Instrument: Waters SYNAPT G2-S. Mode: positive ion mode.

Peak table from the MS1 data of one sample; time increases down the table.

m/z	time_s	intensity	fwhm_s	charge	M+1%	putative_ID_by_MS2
709.2754	609	8.9e3	42	-	-
652.4121	609	8.4e3	35	-	-
736.9750	609	8.0e3	16	-	-
715.9543	609	8.0e3	47	-	-
813.5190	609	8.0e3	98	-	-
736.2826	609	7.9e3	67	-	-
757.8869	609	7.6e3	21	-	-
765.4962	609	7.6e3	38	-	-
727.8751	609	7.5e3	47	-	-
847.5434	609	6.1e3	30	-	-
698.1153	609	5.4e3	50	-	-
710.4592	613	1.2e4	69	-	-
744.4724	613	1.1e4	47	-	-
769.4938	613	1.0e4	94	-	-
675.4338	613	9.8e3	21	-	-
661.4256	613	8.7e3	59	-	-
818.5299	613	8.1e3	47	-	-
714.9628	613	8.0e3	21	-	-
663.2410	613	6.8e3	21	-	-
747.3039	613	6.3e3	17	-	-
722.0684	613	6.0e3	16	-	-
741.2653	613	5.8e3	50	-	-
777.5064	616	1.1e4	60	-	-
721.4738	616	9.3e3	69	-	-
739.2838	616	6.6e3	21	-	-
692.4529	621	1.1e4	56	2	67
683.4409	621	1.0e4	42	-	-
693.4482	621	1.0e4	38	-	-
761.4865	621	9.7e3	54	-	-
735.4590	621	9.0e3	21	-	-
751.2903	621	7.4e3	21	-	-
742.4686	621	7.1e3	33	-	-
730.4827	621	6.5e3	67	-	-
692.2591	621	6.3e3	62	-	-
682.4483	621	6.3e3	45	-	-
714.0580	621	5.1e3	21	-	-
809.5288	621	5.0e3	67	-	-
725.0726	621	4.7e3	17	-	-
745.4814	625	8.4e3	33	-	-
756.4851	625	8.2e3	26	-	-
703.2781	625	8.2e3	24	2	77
665.4226	625	7.9e3	47	-	-
716.4658	625	6.9e3	50	-	-
685.9420	625	6.9e3	50	-	-
647.4106	625	6.7e3	50	-	-
700.4639	625	6.6e3	38	-	-
742.8803	625	6.0e3	33	-	-
713.4469	625	6.0e3	21	-	-
712.8700	625	5.9e3	29	-	-
733.9716	625	5.6e3	38	-	-
713.8593	625	5.4e3	51	-	-
711.1168	625	5.4e3	26	-	-
743.2752	625	4.8e3	46	-	-
725.8628	625	4.8e3	17	-	-
670.9373	625	4.7e3	17	-	-
692.2870	625	4.7e3	41	-	-
695.6554	625	4.3e3	17	-	-
743.4795	630	8.5e3	42	2	75
762.4923	630	7.9e3	43	-	-
742.4870	630	7.2e3	55	-	-
785.4947	630	7.0e3	41	-	-
696.9440	630	6.4e3	22	1	67
717.4703	630	6.3e3	33	-	-
780.3131	630	5.6e3	22	-	-
819.5183	630	5.3e3	34	-	-
671.9282	630	5.1e3	17	-	-
688.7750	630	4.5e3	29	-	-
703.6141	630	4.4e3	24	-	-
695.4529	633	1.1e4	26	-	-
728.4697	633	7.2e3	70	-	-
726.9621	633	6.7e3	26	-	-
677.4439	633	5.8e3	55	-	-
724.6727	633	5.7e3	29	-	-
815.5316	633	5.4e3	47	-	-
704.2651	633	5.1e3	46	-	-
779.5168	633	5.0e3	58	-	-
678.2726	633	4.6e3	53	-	-
702.7856	633	4.6e3	58	-	-
690.6389	633	3.9e3	16	-	-
733.4848	638	1.0e4	29	-	-
800.5135	638	9.4e3	63	-	-
727.4752	638	9.2e3	66	-	-
725.4692	638	8.6e3	50	-	-
724.4746	638	8.2e3	84	-	-
753.8958	638	6.9e3	26	-	-
714.4674	638	6.6e3	46	2	77
733.2922	638	6.4e3	33	-	-
680.9338	638	6.1e3	38	-	-
675.4209	638	5.9e3	50	-	-
729.6530	638	5.8e3	29	-	-
723.2878	638	5.6e3	21	-	-
716.8611	638	5.6e3	26	-	-
639.4131	638	5.6e3	34	-	-
693.2781	638	5.6e3	34	-	-
665.2496	638	5.5e3	21	-	-
724.8738	638	5.4e3	24	-	-
641.4066	638	5.3e3	17	-	-
688.4309	638	4.9e3	54	2	87
699.4366	642	6.4e3	24	-	-
744.3075	642	6.2e3	21	-	-
715.8703	642	5.8e3	24	-	-
753.4956	642	5.0e3	29	-	-
711.6406	642	5.0e3	24	-	-
738.4759	642	4.7e3	29	-	-
680.7746	642	4.7e3	41	-	-
715.2928	642	3.9e3	58	-	-
796.5174	642	3.6e3	58	-	-
698.4586	646	6.2e3	33	-	-
744.8893	646	5.8e3	29	-	-
786.5123	646	5.2e3	33	-	-
673.2705	646	5.2e3	36	-	-
722.2967	646	5.1e3	24	-	-
774.3092	646	4.5e3	29	-	-
764.5060	646	4.2e3	17	-	-
699.9583	646	4.2e3	46	-	-
736.0838	646	4.0e3	24	-	-
683.2792	646	3.8e3	21	-	-
718.4699	651	6.1e3	59	-	-
687.4498	651	5.3e3	63	-	-
710.4485	651	5.2e3	38	-	-
813.5242	651	4.9e3	33	-	-
761.4778	651	4.6e3	29	-	-
736.9783	651	4.3e3	33	-	-
644.4132	651	4.2e3	29	-	-
728.2722	651	4.0e3	17	-	-
798.5089	651	3.7e3	41	-	-
690.9457	651	3.5e3	22	2	125
663.2371	651	3.4e3	26	-	-
756.4936	654	7.3e3	45	-	-
743.4643	654	5.0e3	38	-	-
690.2829	654	4.5e3	38	-	-
732.3081	654	3.8e3	33	-	-
699.0502	654	3.7e3	17	-	-
751.0930	654	3.6e3	29	-	-
643.4202	659	4.9e3	24	-	-
651.4240	659	4.9e3	58	-	-
652.4202	659	4.8e3	33	-	-
735.4618	659	4.2e3	51	-	-
724.4650	659	4.0e3	41	-	-
662.2509	659	3.6e3	25	-	-
707.2945	659	3.5e3	24	-	-
722.1339	659	3.4e3	53	-	-
700.9501	663	4.0e3	21	-	-
725.2999	663	3.7e3	29	-	-
693.7738	663	3.6e3	29	-	-
722.6591	663	3.4e3	53	-	-
683.1116	663	3.4e3	17	-	-
740.9791	663	3.4e3	29	-	-
709.9589	663	3.4e3	29	-	-
731.4733	668	7.1e3	34	-	-
721.4737	668	5.9e3	42	-	-
709.4667	668	5.6e3	75	-	-
768.3088	668	5.3e3	25	-	-
782.4960	668	5.0e3	21	-	-
682.4588	668	4.5e3	29	-	-
706.6346	668	4.3e3	29	-	-
693.0511	668	4.2e3	24	-	-
685.6118	668	4.1e3	34	-	-
700.8613	668	4.0e3	25	-	-
723.6462	668	3.8e3	33	-	-
702.6158	668	3.4e3	29	-	-
684.4470	671	5.2e3	29	-	-
679.4445	671	4.1e3	62	-	-
721.2770	671	3.4e3	24	-	-
695.4472	675	6.6e3	46	-	-
685.4450	675	6.4e3	46	-	-
694.4552	675	4.2e3	54	-	-
713.4666	675	3.9e3	34	-	-
751.4839	675	3.9e3	29	-	-
720.4825	680	4.5e3	53	-	-
668.4335	680	4.0e3	36	-	-
783.5035	680	3.9e3	33	-	-
726.6470	680	3.4e3	42	-	-
740.4934	683	3.7e3	17	-	-
663.4311	688	4.3e3	50	-	-
753.4908	688	3.8e3	20	-	-
698.4507	692	3.5e3	42	-	-
723.4797	697	4.0e3	34	-	-
743.4955	697	3.7e3	32	-	-
830.5317	700	5.4e3	25	-	-
685.4327	704	8.6e3	12	-	-
706.4683	704	4.1e3	78	-	-
124.0870	795	2.0e4	29	-	-
103.9556	798	3.4e4	21	-	-
144.9822	798	1.9e4	21	-	-
105.9540	798	1.5e4	21	-	-
146.9804	798	8.7e3	26	-	-
122.0966	798	6.2e3	13	-	-
229.1410	798	4.1e3	153	-	-
230.1402	803	6.4e3	21	-	-
806.5669	807	5.4e4	14	1	51	C46H81NO8P+
715.4637	807	6.2e3	42	-	-
770.5040	807	4.8e3	33	-	-
755.3687	812	7.3e3	21	-	-
113.9638	815	4.1e4	44	1	5
241.8839	824	7.6e3	20	1	26
213.8888	824	5.8e3	20	-	-
131.9300	827	1.1e4	17	-	-
133.9284	827	6.6e3	28	-	-
